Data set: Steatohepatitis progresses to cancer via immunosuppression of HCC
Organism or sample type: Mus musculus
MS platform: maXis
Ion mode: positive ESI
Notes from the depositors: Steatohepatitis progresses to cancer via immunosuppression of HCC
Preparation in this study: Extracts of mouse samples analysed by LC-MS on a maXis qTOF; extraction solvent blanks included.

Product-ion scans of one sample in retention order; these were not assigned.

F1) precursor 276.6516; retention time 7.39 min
m/z 81.071 48%; 84.081 38%; 95.086 70%; 107.082 48%; 110.066 36%; 118.917 59%; 119.069 36%; 123.115 51%; 131.001 38%; 136.129 70%; 137.134 46%; 149.136 44%; 162.125 36%; 162.944 48%; 169.076 62%; 184.178 40%; 185.073 41%; 189.120 36%; 193.123 44%; 213.958 41%; 231.960 46%; 234.102 44%; 237.182 46%; 241.239 41%; 253.153 41%; 257.203 100%; 260.000 41%; 265.114 52%

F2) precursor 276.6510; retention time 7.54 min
m/z 75.049 44%; 81.072 59%; 95.085 31%; 104.105 35%; 136.935 38%; 147.114 74%; 151.143 32%; 165.120 35%; 180.949 29%; 184.070 100%; 192.953 38%; 201.941 37%; 203.110 34%; 213.162 37%; 213.960 32%; 216.976 34%; 223.168 44%; 228.983 88%; 229.068 53%; 231.107 32%; 231.250 32%; 235.074 31%; 239.962 41%; 252.955 34%; 256.750 50%; 257.021 47%; 257.062 46%; 268.153 46%

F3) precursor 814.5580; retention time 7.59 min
m/z 104.106 7%; 313.271 6%; 459.247 35%; 460.253 11%; 496.337 4%; 518.322 100%; 519.327 20%

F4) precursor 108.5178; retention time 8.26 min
m/z 82.997 100%; 87.002 90%; 90.004 59%; 96.003 86%; 98.015 72%; 99.943 76%

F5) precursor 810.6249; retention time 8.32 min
m/z 126.022 34%; 265.254 5%; 390.266 100%; 391.271 17%; 392.272 6%

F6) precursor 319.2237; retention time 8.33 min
m/z 95.086 11%; 107.048 5%; 123.117 5%; 131.088 4%; 136.115 5%; 145.099 5%; 177.093 6%; 195.143 4%; 197.125 5%; 199.100 8%; 215.179 4%; 223.166 4%; 229.967 3%; 237.148 4%; 247.236 4%; 249.141 5%; 255.162 7%; 274.971 4%; 276.153 4%; 283.274 8%; 296.684 5%; 297.132 5%; 300.237 4%; 301.154 4%; 303.247 6%; 317.208 4%; 317.701 9%; 319.223 100%

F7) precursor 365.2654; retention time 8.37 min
m/z 81.044 2%; 287.237 3%; 322.235 2%; 344.242 3%; 345.327 4%; 351.844 2%; 363.207 3%; 363.250 53%; 363.297 3%; 363.339 4%; 365.266 100%

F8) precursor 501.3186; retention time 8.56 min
m/z 81.071 2%; 145.098 2%; 149.094 2%; 155.010 3%; 163.150 2%; 170.059 2%; 187.003 2%; 262.155 3%; 279.164 3%; 327.288 34%; 328.291 9%; 335.188 2%; 347.230 2%; 347.736 2%; 348.237 2%; 385.257 2%; 407.261 3%; 463.285 2%; 463.353 2%; 481.298 3%; 482.382 2%; 483.361 2%; 484.314 2%; 498.351 3%; 499.250 2%; 499.333 8%; 499.376 10%; 501.317 100%

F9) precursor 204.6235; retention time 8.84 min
m/z 109.101 6%; 131.001 39%; 135.114 5%; 149.012 32%; 167.021 21%; 184.111 7%; 193.117 100%

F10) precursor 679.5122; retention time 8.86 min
m/z 311.189 6%; 348.242 11%; 348.743 5%; 351.249 100%; 352.255 19%; 353.210 7%; 512.372 9%; 512.873 6%; 677.488 9%

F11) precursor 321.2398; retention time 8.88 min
m/z 85.103 7%; 93.071 17%; 95.048 8%; 123.080 7%; 139.105 8%; 145.016 12%; 145.091 9%; 153.093 9%; 153.132 7%; 161.089 8%; 163.150 10%; 165.133 21%; 176.060 10%; 179.140 8%; 191.184 7%; 202.095 10%; 217.138 16%; 221.154 8%; 226.995 7%; 277.214 12%; 279.089 7%; 285.258 8%; 296.114 9%; 305.251 51%; 306.825 9%; 311.195 8%; 319.227 12%; 321.238 100%

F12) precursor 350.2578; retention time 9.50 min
m/z 85.103 4%; 93.020 3%; 112.029 21%; 149.010 9%; 223.048 17%; 231.144 17%; 239.236 7%; 295.194 5%; 311.153 4%; 313.205 9%; 313.271 24%; 314.201 4%; 314.281 4%; 327.156 4%; 331.215 13%; 331.281 7%; 348.257 83%; 350.259 100%

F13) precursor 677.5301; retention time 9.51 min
m/z 347.255 100%; 348.257 17%; 353.264 29%; 674.467 15%; 675.480 30%

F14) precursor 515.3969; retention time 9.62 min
m/z 131.000 5%; 142.025 81%; 223.048 7%; 231.144 12%; 313.206 8%; 331.215 13%; 350.258 100%; 350.760 37%; 351.258 9%; 387.241 9%; 405.253 4%; 512.382 10%; 513.354 9%; 515.395 29%

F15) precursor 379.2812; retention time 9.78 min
m/z 93.071 1%; 107.076 1%; 114.023 1%; 120.021 1%; 121.095 1%; 131.000 1%; 135.123 1%; 153.160 1%; 155.010 1%; 171.081 1%; 206.932 1%; 225.050 1%; 289.250 1%; 306.185 1%; 307.927 1%; 315.147 1%; 339.213 2%; 340.228 2%; 341.224 1%; 353.181 1%; 358.229 1%; 361.212 1%; 361.763 1%; 376.772 3%; 377.213 5%; 377.268 11%; 377.773 2%; 379.280 100%

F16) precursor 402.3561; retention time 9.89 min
m/z 81.071 45%; 97.065 72%; 109.064 33%; 121.100 29%; 123.078 24%; 133.100 28%; 135.118 16%; 143.080 17%; 151.006 15%; 159.011 16%; 183.138 19%; 185.012 16%; 187.142 18%; 189.135 18%; 225.053 17%; 249.218 16%; 255.210 18%; 259.042 19%; 281.228 20%; 287.075 17%; 299.235 17%; 299.271 23%; 348.203 16%; 384.330 25%; 385.256 100%; 385.353 31%; 395.365 16%; 399.238 17%

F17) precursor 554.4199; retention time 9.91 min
m/z 244.149 13%; 321.208 7%; 339.220 23%; 357.232 4%; 376.273 100%; 376.776 41%; 377.277 11%; 554.421 24%

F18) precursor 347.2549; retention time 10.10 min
m/z 345.239 12%; 347.255 100%

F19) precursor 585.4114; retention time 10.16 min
m/z 95.087 3%; 121.103 5%; 123.117 3%; 136.056 3%; 147.120 4%; 168.101 2%; 177.123 3%; 179.105 3%; 195.142 2%; 199.147 3%; 205.119 3%; 225.137 4%; 235.168 2%; 261.140 4%; 277.129 2%; 322.151 2%; 401.307 2%; 444.170 3%; 487.334 2%; 501.393 2%; 566.374 4%; 569.428 5%; 582.377 4%; 582.418 4%; 582.468 6%; 583.394 18%; 583.448 4%; 585.414 100%

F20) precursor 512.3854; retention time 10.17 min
m/z 81.068 7%; 86.093 8%; 94.907 7%; 95.084 12%; 140.067 17%; 142.026 100%; 149.131 8%; 167.089 7%; 190.064 8%; 190.168 8%; 205.204 7%; 207.021 9%; 234.126 14%; 287.172 7%; 291.076 8%; 308.978 8%; 319.225 9%; 338.201 7%; 356.203 8%; 359.248 10%; 367.335 10%; 369.045 11%; 369.351 25%; 476.365 6%; 493.329 6%; 509.320 10%; 510.339 6%; 510.373 6%

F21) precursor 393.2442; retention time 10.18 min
m/z 76.041 3%; 123.118 2%; 129.066 2%; 141.067 3%; 146.986 2%; 147.116 2%; 161.135 2%; 187.004 2%; 217.197 3%; 227.189 2%; 245.231 3%; 262.150 5%; 281.232 3%; 281.285 3%; 283.083 2%; 286.889 4%; 312.158 2%; 343.271 2%; 345.204 7%; 346.202 3%; 349.265 2%; 355.251 2%; 363.219 6%; 374.203 2%; 375.040 2%; 391.171 2%; 391.280 9%; 393.241 100%

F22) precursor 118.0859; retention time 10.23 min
m/z 96.516 11%; 118.085 100%

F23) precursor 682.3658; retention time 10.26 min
m/z 135.082 4%; 148.116 6%; 189.163 5%; 213.123 4%; 215.136 5%; 260.992 4%; 305.247 4%; 337.026 26%; 355.259 4%; 393.085 16%; 394.091 11%; 395.096 6%; 525.182 8%; 526.179 12%; 527.184 6%; 581.078 5%; 581.236 28%; 582.253 25%; 583.251 19%; 601.481 4%; 637.306 41%; 638.304 76%; 639.313 20%; 679.464 14%; 679.501 10%; 680.433 7%; 680.512 7%; 682.363 100%

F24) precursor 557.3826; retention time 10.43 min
m/z 167.055 4%; 197.079 6%; 219.099 3%; 223.064 24%; 224.063 7%; 225.043 20%; 226.046 5%; 247.133 5%; 266.993 4%; 268.992 4%; 281.054 7%; 283.032 6%; 285.009 14%; 297.078 5%; 299.061 20%; 300.058 4%; 301.060 4%; 355.070 25%; 356.068 10%; 357.071 5%; 371.100 29%; 372.100 25%; 373.097 15%; 374.094 7%; 539.440 4%; 555.368 20%; 555.451 9%; 557.382 100%

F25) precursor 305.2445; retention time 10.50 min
m/z 93.069 2%; 109.103 2%; 123.080 2%; 135.115 3%; 145.106 2%; 181.199 2%; 212.245 1%; 238.186 1%; 299.977 1%; 303.170 1%; 305.243 100%

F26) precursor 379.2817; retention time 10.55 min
m/z 118.088 3%; 119.082 3%; 157.014 4%; 167.014 3%; 173.024 4%; 174.990 6%; 181.048 8%; 184.984 4%; 188.999 5%; 195.069 3%; 199.024 7%; 201.171 3%; 241.075 3%; 243.079 4%; 246.082 3%; 337.160 3%; 339.182 19%; 340.180 4%; 341.187 4%; 350.238 3%; 357.194 16%; 357.267 3%; 357.894 3%; 358.188 8%; 377.184 5%; 377.269 40%; 377.348 3%; 379.281 100%

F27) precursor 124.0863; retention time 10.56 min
m/z 97.065 5%; 124.085 100%

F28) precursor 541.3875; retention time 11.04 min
m/z 99.080 2%; 142.024 2%; 189.123 1%; 189.165 2%; 191.103 4%; 208.104 1%; 233.242 1%; 234.088 1%; 234.122 3%; 237.102 1%; 247.156 1%; 260.133 1%; 262.154 2%; 290.189 2%; 316.201 1%; 318.210 1%; 319.220 1%; 333.265 1%; 474.388 1%; 503.405 2%; 521.422 2%; 523.378 2%; 538.367 2%; 538.418 2%; 538.528 1%; 538.681 2%; 539.370 17%; 541.386 100%

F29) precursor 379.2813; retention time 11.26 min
m/z 103.052 3%; 104.995 3%; 105.074 3%; 147.116 2%; 155.056 2%; 167.095 2%; 191.002 2%; 200.151 2%; 211.162 2%; 224.137 3%; 231.205 2%; 293.853 4%; 334.102 3%; 337.313 22%; 338.270 3%; 338.303 7%; 343.206 3%; 350.690 4%; 360.163 2%; 362.117 3%; 368.196 2%; 368.255 3%; 372.973 3%; 377.188 7%; 377.264 49%; 377.302 10%; 379.280 100%

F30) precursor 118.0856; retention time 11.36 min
m/z 116.972 15%; 117.934 9%; 117.955 15%; 117.979 6%; 118.087 100%

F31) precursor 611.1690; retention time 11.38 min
m/z 149.047 13%; 149.131 9%; 207.032 18%; 223.061 42%; 225.045 35%; 266.993 13%; 267.997 9%; 285.014 33%; 286.005 13%; 297.083 11%; 299.061 23%; 355.069 100%; 356.073 33%; 357.070 12%; 359.029 26%; 371.102 56%; 372.100 27%; 373.100 15%; 435.385 9%; 445.118 23%; 475.375 9%; 591.483 11%; 593.412 9%; 607.465 10%; 608.505 11%; 609.354 15%; 609.443 16%; 609.503 10%

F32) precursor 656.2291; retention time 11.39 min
m/z 99.080 29%; 109.104 71%; 147.120 30%; 175.082 25%; 191.184 23%; 199.145 46%; 253.142 32%; 254.139 23%; 277.217 37%; 279.240 36%; 303.230 37%; 317.244 28%; 326.210 31%; 366.169 26%; 375.209 26%; 397.319 25%; 409.253 25%; 557.374 25%; 601.489 40%; 602.488 29%; 635.518 46%; 641.474 100%; 646.952 29%; 653.400 37%; 653.441 70%; 653.480 56%; 654.434 51%; 654.467 50%

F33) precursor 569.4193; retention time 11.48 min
m/z 126.013 5%; 131.083 4%; 183.217 4%; 191.100 5%; 250.254 4%; 253.186 4%; 264.269 16%; 277.080 5%; 279.221 4%; 282.287 5%; 290.149 5%; 290.185 9%; 300.285 5%; 305.249 6%; 307.186 4%; 331.214 4%; 395.354 5%; 402.328 5%; 405.989 4%; 415.224 4%; 498.457 6%; 535.451 4%; 548.534 11%; 549.540 8%; 554.439 7%; 566.540 6%; 567.396 32%; 569.418 100%

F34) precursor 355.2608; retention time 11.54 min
m/z 124.083 8%; 141.091 13%; 142.136 10%; 148.124 11%; 173.137 11%; 174.989 10%; 177.162 16%; 187.973 10%; 193.078 11%; 198.994 9%; 208.999 9%; 235.181 14%; 245.151 10%; 250.087 10%; 252.046 9%; 272.149 13%; 276.278 12%; 277.114 11%; 278.732 10%; 293.145 11%; 308.887 12%; 313.199 9%; 325.113 13%; 329.691 14%; 331.702 11%; 337.178 10%; 353.227 14%; 355.258 100%

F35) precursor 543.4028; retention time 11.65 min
m/z 82.006 4%; 107.084 4%; 129.069 3%; 151.151 3%; 161.131 5%; 185.130 6%; 199.145 3%; 217.189 4%; 222.090 4%; 234.121 4%; 256.265 3%; 259.201 4%; 262.151 4%; 269.720 3%; 289.208 3%; 289.279 3%; 319.829 4%; 331.267 5%; 386.307 3%; 433.335 4%; 456.356 4%; 499.380 5%; 513.754 4%; 529.423 5%; 532.300 4%; 541.305 4%; 541.383 24%; 543.404 100%

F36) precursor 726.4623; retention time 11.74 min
m/z 685.436 100%; 686.440 46%; 687.442 11%

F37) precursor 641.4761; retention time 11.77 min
m/z 81.071 2%; 83.087 3%; 86.097 2%; 101.074 2%; 121.099 3%; 163.159 2%; 185.187 2%; 208.114 3%; 259.203 2%; 277.229 2%; 279.226 3%; 308.273 2%; 363.257 2%; 391.285 2%; 417.381 2%; 485.719 2%; 575.478 2%; 594.129 2%; 605.516 2%; 621.317 2%; 621.501 2%; 623.461 2%; 627.501 2%; 638.447 3%; 638.515 5%; 639.466 14%; 639.539 4%; 641.479 100%

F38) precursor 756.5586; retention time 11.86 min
m/z 184.072 78%; 185.075 5%; 753.514 4%; 754.562 3%; 755.032 6%; 756.558 100%

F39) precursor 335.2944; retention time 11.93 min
m/z 81.069 14%; 97.067 8%; 97.102 7%; 107.083 11%; 108.964 10%; 109.101 17%; 121.096 13%; 123.116 10%; 124.085 9%; 139.963 8%; 147.123 9%; 149.131 8%; 151.139 7%; 151.154 8%; 177.130 16%; 187.150 14%; 191.137 7%; 207.172 8%; 229.043 9%; 237.195 8%; 253.210 10%; 270.960 8%; 271.239 7%; 289.250 14%; 300.207 9%; 333.153 15%; 333.290 8%; 335.290 100%

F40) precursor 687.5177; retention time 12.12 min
m/z 184.073 66%; 250.256 4%; 371.098 4%; 552.540 3%; 667.473 3%; 683.498 3%; 684.497 12%; 684.581 3%; 685.501 63%; 687.516 100%

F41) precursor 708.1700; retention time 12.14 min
m/z 151.040 8%; 184.073 12%; 207.034 9%; 223.064 19%; 225.042 10%; 225.061 9%; 268.999 9%; 279.227 8%; 298.085 8%; 299.075 8%; 300.065 15%; 301.056 11%; 302.060 8%; 355.070 11%; 356.073 13%; 357.074 14%; 372.098 9%; 373.097 22%; 426.277 9%; 446.118 11%; 447.118 11%; 571.481 14%; 704.494 13%; 704.537 13%; 705.189 9%; 705.521 31%; 706.553 17%; 708.168 100%

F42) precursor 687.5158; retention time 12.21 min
m/z 145.070 5%; 184.073 64%; 185.074 10%; 244.186 4%; 250.253 13%; 261.221 5%; 264.268 9%; 268.255 8%; 282.277 5%; 295.216 5%; 307.256 9%; 379.279 4%; 384.301 5%; 421.327 4%; 487.371 5%; 506.486 4%; 547.469 13%; 587.422 5%; 658.049 6%; 668.532 15%; 669.552 7%; 683.626 5%; 684.499 16%; 684.962 4%; 685.386 6%; 685.435 19%; 685.505 73%; 687.518 100%

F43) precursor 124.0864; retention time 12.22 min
m/z 96.080 2%; 124.086 100%

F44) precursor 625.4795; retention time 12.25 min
m/z 95.084 3%; 127.073 3%; 177.126 3%; 240.181 4%; 245.172 3%; 255.208 3%; 257.182 4%; 275.165 3%; 279.234 3%; 307.263 4%; 316.199 4%; 320.148 3%; 344.231 11%; 345.222 3%; 346.251 9%; 347.266 4%; 419.391 5%; 423.352 3%; 522.366 3%; 605.522 4%; 609.508 5%; 622.030 10%; 622.512 4%; 622.622 4%; 623.388 4%; 623.467 52%; 623.528 6%; 625.485 100%

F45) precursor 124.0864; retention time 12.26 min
m/z 107.059 1%; 124.086 100%

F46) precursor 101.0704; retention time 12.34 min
m/z 98.009 13%; 101.072 100%

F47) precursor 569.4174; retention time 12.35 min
m/z 127.042 2%; 137.052 2%; 138.065 2%; 156.059 1%; 163.150 1%; 165.050 3%; 174.140 1%; 180.110 2%; 233.151 2%; 234.154 3%; 259.166 2%; 262.152 13%; 263.156 2%; 267.199 1%; 282.281 2%; 283.265 1%; 292.165 1%; 330.247 2%; 386.752 2%; 531.437 4%; 549.490 1%; 566.419 2%; 566.482 2%; 566.524 2%; 567.287 2%; 567.403 7%; 567.471 2%; 569.419 100%

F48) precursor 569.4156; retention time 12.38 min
m/z 110.032 2%; 138.064 2%; 157.120 1%; 173.086 1%; 179.075 2%; 179.107 1%; 180.116 1%; 189.132 1%; 191.103 9%; 208.108 3%; 209.110 1%; 219.098 1%; 219.129 1%; 234.163 1%; 261.143 1%; 262.154 15%; 263.162 1%; 279.235 1%; 303.210 1%; 318.214 1%; 346.255 2%; 400.369 1%; 419.307 1%; 459.461 1%; 554.510 2%; 566.316 1%; 567.408 3%; 569.416 100%

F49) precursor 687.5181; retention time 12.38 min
m/z 121.101 2%; 125.000 4%; 164.149 2%; 184.073 15%; 193.112 3%; 297.090 2%; 376.252 2%; 547.468 3%; 549.483 2%; 557.454 4%; 667.481 3%; 668.491 2%; 669.509 5%; 670.508 2%; 683.505 4%; 684.503 12%; 685.367 3%; 685.437 10%; 685.504 47%; 685.941 2%; 687.517 100%

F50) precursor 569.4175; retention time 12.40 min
m/z 83.084 1%; 110.028 1%; 161.132 2%; 180.113 1%; 189.123 1%; 191.106 7%; 192.102 1%; 201.126 1%; 203.134 2%; 219.137 2%; 234.118 1%; 247.130 2%; 253.201 1%; 262.117 1%; 262.152 6%; 280.241 1%; 283.278 1%; 290.182 5%; 298.232 1%; 317.203 1%; 318.217 2%; 320.227 1%; 475.448 1%; 533.340 1%; 550.490 1%; 567.405 6%; 567.469 2%; 569.416 100%

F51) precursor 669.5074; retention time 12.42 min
m/z 95.081 2%; 156.890 2%; 164.011 3%; 194.129 4%; 261.230 2%; 263.166 2%; 288.243 2%; 289.172 2%; 289.257 2%; 307.257 4%; 317.213 3%; 326.127 2%; 328.231 2%; 346.251 2%; 347.120 2%; 347.249 2%; 348.205 2%; 348.268 2%; 364.265 3%; 534.114 2%; 549.593 2%; 649.513 2%; 666.430 2%; 666.478 4%; 666.562 4%; 667.484 16%; 667.644 3%; 669.506 100%
